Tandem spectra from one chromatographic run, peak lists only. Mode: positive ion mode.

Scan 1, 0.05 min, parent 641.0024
542.005:15 602.025:100 603.035:17 622.034:17

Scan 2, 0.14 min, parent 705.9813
582.008:6 602.026:27 644.009:100 645.014:10 685.968:6 705.985:53

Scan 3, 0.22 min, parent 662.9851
112.896:28 114.892:15 193.000:9 219.026:7 235.058:8 254.816:9 365.106:100 366.109:14 381.080:17 527.159:14

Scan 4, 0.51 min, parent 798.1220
160.076:100 161.080:8 175.056:4 177.102:18 622.027:14 705.981:8

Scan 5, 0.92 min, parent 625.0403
331.954:2 393.971:2 455.988:2 475.993:2 477.990:4 540.006:11 541.009:2 558.017:4 622.029:100 623.032:18

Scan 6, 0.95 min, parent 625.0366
393.971:2 413.977:2 415.974:1 455.988:2 475.993:2 477.990:4 540.006:11 558.017:4 622.029:100 623.031:18

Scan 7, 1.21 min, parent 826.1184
188.071:34 189.071:6 203.053:12 205.099:13 249.059:6 622.028:100 623.033:16 624.038:3 644.008:13 645.007:3

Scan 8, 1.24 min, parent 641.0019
455.988:25 602.026:100

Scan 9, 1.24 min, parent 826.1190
146.059:6 188.070:30 203.054:12 204.056:3 205.097:11 206.099:2 209.114:3 622.028:100 623.027:10 644.015:9

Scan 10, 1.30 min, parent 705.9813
602.021:14 622.028:5 644.011:100 645.017:18 685.976:9 705.985:25

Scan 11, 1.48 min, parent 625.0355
393.972:2 413.978:1 455.988:2 475.994:2 477.989:4 540.007:11 541.010:2 558.017:4 622.029:100 623.032:17

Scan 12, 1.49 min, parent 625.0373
393.970:2 415.973:1 455.987:2 475.993:2 477.990:4 540.006:11 541.008:2 558.017:4 622.029:100 623.032:18

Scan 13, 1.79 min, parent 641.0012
602.023:100 637.976:23

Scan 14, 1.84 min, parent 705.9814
582.014:7 602.021:14 644.011:100 645.022:16 685.975:5 705.980:29

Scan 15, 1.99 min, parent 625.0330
393.971:2 415.973:1 455.989:2 475.993:2 477.990:4 540.006:10 541.009:1 558.017:3 622.029:100 623.031:17

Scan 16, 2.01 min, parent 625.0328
393.971:3 415.973:2 455.988:2 475.993:2 477.990:4 540.006:11 541.011:1 558.018:4 622.029:100 623.032:17

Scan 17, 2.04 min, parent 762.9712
140.067:100 141.071:5 158.967:6 602.026:10 644.013:5 677.954:6 695.963:11 721.955:16

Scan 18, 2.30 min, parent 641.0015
582.015:31 602.022:100

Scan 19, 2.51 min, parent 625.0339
393.971:2 413.978:1 455.987:2 475.994:2 477.990:4 540.006:12 541.009:2 558.016:4 622.029:100 623.031:18

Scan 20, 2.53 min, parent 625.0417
393.971:3 413.977:2 415.974:2 455.988:2 475.992:2 477.989:5 540.006:12 558.017:4 622.029:100 623.032:18

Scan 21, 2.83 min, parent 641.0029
602.021:100 622.030:23 637.960:21

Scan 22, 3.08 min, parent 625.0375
393.972:2 415.974:1 455.988:2 475.993:2 477.989:4 540.006:11 541.011:2 558.017:3 622.029:100 623.032:17

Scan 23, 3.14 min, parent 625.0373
393.972:2 413.976:1 455.988:2 475.994:2 477.989:4 540.006:11 541.010:2 558.016:3 622.029:100 623.032:18

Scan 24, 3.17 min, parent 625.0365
393.971:2 415.972:2 455.987:2 475.993:3 477.989:4 540.006:11 541.010:2 558.017:4 622.029:100 623.032:17

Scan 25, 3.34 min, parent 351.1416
120.082:11 270.475:5 279.477:4 288.485:6 349.174:5 351.141:100

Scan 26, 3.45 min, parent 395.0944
131.001:6 149.009:3 154.021:3 219.059:10 393.209:100 395.094:38

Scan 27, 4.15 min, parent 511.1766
271.059:14 309.011:8 315.020:16 331.068:5 335.147:100 336.150:25 363.041:6 455.101:7 477.075:8 511.173:13

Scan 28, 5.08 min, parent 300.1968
93.069:4 107.088:3 120.077:2 135.119:2 168.006:18 169.010:3 186.019:4 258.051:2 286.047:100 287.049:17

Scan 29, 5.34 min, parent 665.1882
157.028:6 217.084:6 287.056:100 288.060:11 363.088:6 478.901:7 602.020:10 622.030:59 623.041:11

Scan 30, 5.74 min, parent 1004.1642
383.148:100 384.146:15 385.149:3 401.150:6 644.017:4

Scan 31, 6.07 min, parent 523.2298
184.074:10 227.180:3 520.358:11 521.375:6 523.231:100

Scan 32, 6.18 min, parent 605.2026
131.049:8 173.096:11 174.100:1 271.060:100 272.064:19 273.065:3 317.138:2

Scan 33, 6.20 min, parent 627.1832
293.044:9 395.975:4 479.996:6 541.012:4 542.013:10 560.021:4 623.036:7 624.032:100 625.037:21 627.183:25

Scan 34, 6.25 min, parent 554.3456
104.108:27 158.965:4 184.074:100 185.079:5 312.122:4 424.211:46 425.212:7 520.337:10 536.331:6 554.349:10

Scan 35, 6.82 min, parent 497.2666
120.966:10 195.003:9 337.275:34 377.267:5 439.223:14 455.190:9 457.232:100 458.235:17 473.198:21 474.202:7

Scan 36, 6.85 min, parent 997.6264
104.107:12 184.073:19 258.109:1 502.331:4 503.332:1 520.340:100 521.344:29 522.346:5 542.325:1

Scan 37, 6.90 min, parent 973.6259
104.107:14 184.073:25 185.077:2 313.277:2 498.254:3 502.327:5 520.340:100 521.344:29 522.344:4 542.321:5

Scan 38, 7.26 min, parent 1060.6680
104.107:19 485.263:33 486.271:7 539.319:62 540.322:68 541.325:26 542.322:5 544.338:100 545.342:27 546.342:5

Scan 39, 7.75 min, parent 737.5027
184.073:100 185.076:4 346.273:5 599.510:3 734.566:5 735.580:5 737.504:50

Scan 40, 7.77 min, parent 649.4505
184.073:12 214.140:4 327.140:4 346.274:24 347.275:8 649.449:100

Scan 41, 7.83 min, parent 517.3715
104.107:11 184.072:21 271.063:2 313.277:5 449.204:3 459.249:10 460.259:4 515.322:2 517.371:100

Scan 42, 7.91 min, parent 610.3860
133.101:100 134.105:17 176.143:64 177.149:5 194.154:4 200.951:3 274.123:4 337.275:28 338.278:13 610.389:8

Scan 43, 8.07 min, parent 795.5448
146.981:11 184.074:21 195.003:12 198.973:4 599.492:4 780.547:6 782.565:4 792.487:4 793.505:5 795.542:100

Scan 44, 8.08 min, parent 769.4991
184.074:91 195.003:100 196.006:6 575.507:12 576.504:8 597.483:12 599.494:10 600.506:6 629.547:8 769.502:25

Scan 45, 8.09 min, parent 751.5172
184.075:7 575.504:6 576.510:19 577.511:2 751.517:100

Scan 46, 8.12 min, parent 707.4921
184.073:3 707.493:100

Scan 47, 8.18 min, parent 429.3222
85.027:3 95.085:8 109.101:4 162.951:3 180.962:3 311.296:100 312.298:21 319.199:3 427.305:3

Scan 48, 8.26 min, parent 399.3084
125.000:13 163.014:15 311.297:18 319.194:25 321.208:17 331.216:13 337.205:36 339.222:33 340.224:10 399.309:100

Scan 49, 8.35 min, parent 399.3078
86.096:7 163.014:6 311.292:14 313.201:7 319.194:10 321.208:12 331.217:6 337.207:11 339.223:14 399.308:100

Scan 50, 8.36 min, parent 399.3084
125.000:18 163.016:19 184.073:17 311.295:70 312.297:24 319.195:23 321.214:31 337.207:48 339.220:37 399.309:100

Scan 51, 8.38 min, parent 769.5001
184.073:100 195.003:95 575.508:17 576.507:8 597.486:10 599.500:22 600.503:9 601.520:6 629.552:10 769.497:16

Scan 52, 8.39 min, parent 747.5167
95.084:12 184.073:56 239.236:11 263.238:12 573.479:11 575.504:100 576.505:47 603.535:47 604.535:32 605.547:14

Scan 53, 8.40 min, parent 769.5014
184.073:100 195.003:88 263.235:8 575.501:11 599.501:15 601.512:5 629.553:6 766.532:10 767.535:5 769.499:17

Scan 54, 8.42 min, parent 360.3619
91.054:44 92.058:5 268.301:78 269.304:15 360.362:100

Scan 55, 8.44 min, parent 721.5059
96.089:2 121.100:2 184.073:7 308.290:2 504.348:2 519.255:3 577.516:19 578.522:9 579.521:3 721.510:100

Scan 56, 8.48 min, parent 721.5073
184.072:10 265.258:6 339.286:6 504.350:5 577.517:50 578.520:21 579.526:7 721.509:100

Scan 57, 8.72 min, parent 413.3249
86.097:3 163.015:5 166.061:3 319.194:5 321.210:8 337.206:12 338.211:2 339.221:14 357.228:3 413.325:100

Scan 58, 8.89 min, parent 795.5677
146.982:36 184.073:100 195.002:26 599.497:10 623.505:11 723.494:10 747.488:10 782.576:12 784.582:8 793.492:9

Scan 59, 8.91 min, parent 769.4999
146.982:7 184.073:100 185.075:6 195.003:61 575.504:10 597.487:5 599.500:13 629.550:7 630.558:7 769.499:16

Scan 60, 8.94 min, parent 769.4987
164.009:4 184.073:100 185.078:5 195.003:69 575.502:7 576.505:7 599.502:10 600.510:6 629.548:11 769.500:11

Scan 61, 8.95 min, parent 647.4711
645.348:2 647.470:100

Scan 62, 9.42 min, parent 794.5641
146.982:19 184.073:100 185.078:8 195.003:9 599.495:6 606.556:14 623.503:6 782.564:11 791.480:9 792.481:9

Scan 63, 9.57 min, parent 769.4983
120.966:4 164.008:4 184.074:100 195.003:50 575.503:8 599.502:5 629.547:11 630.547:5 631.567:8 769.500:9

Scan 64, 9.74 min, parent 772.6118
184.073:100 185.076:5 195.003:28 575.502:2 597.482:2 629.549:5 631.566:11 632.572:6 769.495:4 770.504:3

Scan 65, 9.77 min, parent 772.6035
184.074:100 185.076:3 195.002:26 575.508:4 597.486:3 629.554:5 631.566:12 632.570:6 769.495:5 770.500:3

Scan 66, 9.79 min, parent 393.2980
184.074:56 223.092:5 236.236:5 264.269:18 281.170:15 391.206:7 391.243:5 393.297:100

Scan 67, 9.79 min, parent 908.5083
104.107:4 184.074:3 284.000:3 286.989:10 303.984:8 305.980:100 306.984:20 307.981:5 906.498:13 908.511:33

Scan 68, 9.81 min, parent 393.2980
86.097:6 125.001:4 149.022:20 183.062:3 184.072:13 236.236:4 264.270:9 281.173:10 391.164:3 393.297:100

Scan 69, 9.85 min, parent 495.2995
104.107:2 123.041:2 184.074:10 185.076:1 237.111:1 295.159:1 478.333:1 493.237:1 493.316:2 495.301:100

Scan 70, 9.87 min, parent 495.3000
104.108:2 179.068:2 181.083:2 184.074:14 209.084:3 237.110:2 267.117:2 493.226:3 493.310:2 495.300:100

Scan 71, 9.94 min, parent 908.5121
86.096:4 283.998:3 286.986:4 305.980:100 306.980:19 307.982:5 587.548:5 745.631:4 906.492:9 908.510:31

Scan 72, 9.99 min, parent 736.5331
184.073:100 185.076:6 308.290:3 554.520:4 576.501:4 599.507:5 733.529:4 734.487:3 734.565:10 736.534:55

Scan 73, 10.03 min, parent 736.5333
124.999:6 164.009:4 184.073:100 185.074:9 306.279:4 433.231:5 575.501:6 733.502:5 734.562:9 736.533:77

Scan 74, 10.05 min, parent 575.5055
81.073:5 151.148:5 181.090:4 239.236:5 265.253:6 517.424:4 573.361:4 573.413:13 573.496:100 575.507:43

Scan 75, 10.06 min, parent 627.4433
121.062:4 457.986:3 477.995:3 541.017:3 542.011:11 560.016:3 624.035:100 625.036:14 625.302:3 627.445:49

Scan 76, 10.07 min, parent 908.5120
206.057:5 283.019:5 286.990:9 303.981:5 305.980:100 306.983:16 307.983:5 745.640:4 906.496:7 908.507:39

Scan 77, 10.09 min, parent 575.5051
81.072:2 109.102:2 121.102:1 123.041:1 123.120:1 263.241:1 515.438:2 573.413:10 573.496:100 575.509:18

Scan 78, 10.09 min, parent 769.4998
109.101:4 184.073:61 195.003:28 263.236:6 306.277:5 575.503:5 631.566:100 632.570:35 633.571:4 769.496:6

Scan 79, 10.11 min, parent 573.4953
95.086:3 123.042:3 137.131:3 138.064:3 181.087:2 209.079:3 237.109:2 571.424:4 571.459:5 573.497:100

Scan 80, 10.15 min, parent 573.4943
95.085:3 123.041:7 123.118:3 237.112:3 253.143:3 515.443:3 571.483:6 573.496:100

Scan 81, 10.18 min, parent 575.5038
109.099:2 123.042:3 123.116:3 267.125:2 517.387:2 573.355:2 573.405:3 573.496:100 575.503:13

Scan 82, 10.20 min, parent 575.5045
81.069:5 83.089:6 95.084:8 137.057:8 193.082:5 329.158:6 572.450:5 573.392:5 573.498:100 575.508:38

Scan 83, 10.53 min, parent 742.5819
184.072:37 250.255:15 262.252:100 263.257:17 306.280:17 308.294:18 544.510:27 562.528:14 563.521:11 575.503:17

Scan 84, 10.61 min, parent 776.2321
184.072:39 223.064:28 299.063:39 355.069:100 356.070:33 357.068:23 359.029:29 371.103:36 631.567:44 632.567:40

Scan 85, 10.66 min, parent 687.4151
123.042:3 124.047:3 253.105:3 295.161:3 627.549:3 684.333:2 685.435:25 685.582:5 687.415:100

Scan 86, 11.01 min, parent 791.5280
123.042:3 184.074:51 185.077:7 198.976:7 511.287:10 535.289:15 536.293:4 603.529:3 615.493:7 791.527:100

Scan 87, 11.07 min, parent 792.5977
184.072:3 185.075:1 198.973:2 251.128:1 790.514:1 792.596:100

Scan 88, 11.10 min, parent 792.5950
181.083:5 184.070:10 185.076:3 195.003:5 209.078:3 694.456:3 789.639:3 792.598:100

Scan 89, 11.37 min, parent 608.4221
123.041:6 137.057:7 181.088:7 207.102:6 239.127:4 255.118:5 281.142:5 307.150:4 605.427:23 608.420:100

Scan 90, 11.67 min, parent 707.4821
137.059:4 217.102:3 255.117:3 639.495:100 640.500:51 641.500:11 669.403:3 705.440:3 705.479:5 707.491:4

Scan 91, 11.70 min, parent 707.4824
123.041:4 193.079:3 237.111:4 349.182:3 639.498:100 640.500:37 641.505:11 705.349:5 705.449:3 707.475:8

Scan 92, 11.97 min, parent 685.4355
685.436:100

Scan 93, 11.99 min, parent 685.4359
685.435:100

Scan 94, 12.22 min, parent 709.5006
90.976:3 179.067:2 181.083:2 251.123:2 329.161:2 641.511:100 642.515:54 643.522:11 644.525:2 707.424:3

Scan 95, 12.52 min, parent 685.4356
137.057:4 183.063:5 193.082:4 195.098:6 197.078:4 209.081:4 385.188:4 683.429:6 683.633:6 685.435:100

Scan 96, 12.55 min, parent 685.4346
123.041:13 181.086:5 221.118:5 237.110:5 255.121:10 267.122:6 341.168:5 683.357:5 683.427:10 685.436:100

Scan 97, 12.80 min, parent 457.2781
123.041:20 181.084:8 183.066:7 195.103:5 197.079:8 227.084:5 253.147:5 255.122:9 455.231:6 457.278:100

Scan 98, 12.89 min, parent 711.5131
90.977:4 123.042:5 137.057:2 193.085:2 237.108:4 395.165:2 643.526:100 644.530:49 645.532:12 709.420:4

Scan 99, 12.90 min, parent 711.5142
90.977:3 123.039:5 237.112:3 263.128:3 295.153:3 327.230:3 437.208:2 643.528:100 644.530:42 645.538:10

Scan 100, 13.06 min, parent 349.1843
193.080:3 291.156:4 293.134:11 347.167:15 347.223:3 349.185:100

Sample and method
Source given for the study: food metagenome
MS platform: maXis
Preparation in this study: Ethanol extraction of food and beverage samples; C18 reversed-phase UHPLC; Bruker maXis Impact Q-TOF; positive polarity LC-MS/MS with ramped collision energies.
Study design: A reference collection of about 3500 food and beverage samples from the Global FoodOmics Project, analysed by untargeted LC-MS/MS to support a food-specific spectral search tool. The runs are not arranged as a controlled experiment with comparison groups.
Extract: ethanol
Method: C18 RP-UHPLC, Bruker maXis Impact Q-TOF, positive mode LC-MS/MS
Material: food and beverage
Project: Global Foodomics dataset 3500
Accession: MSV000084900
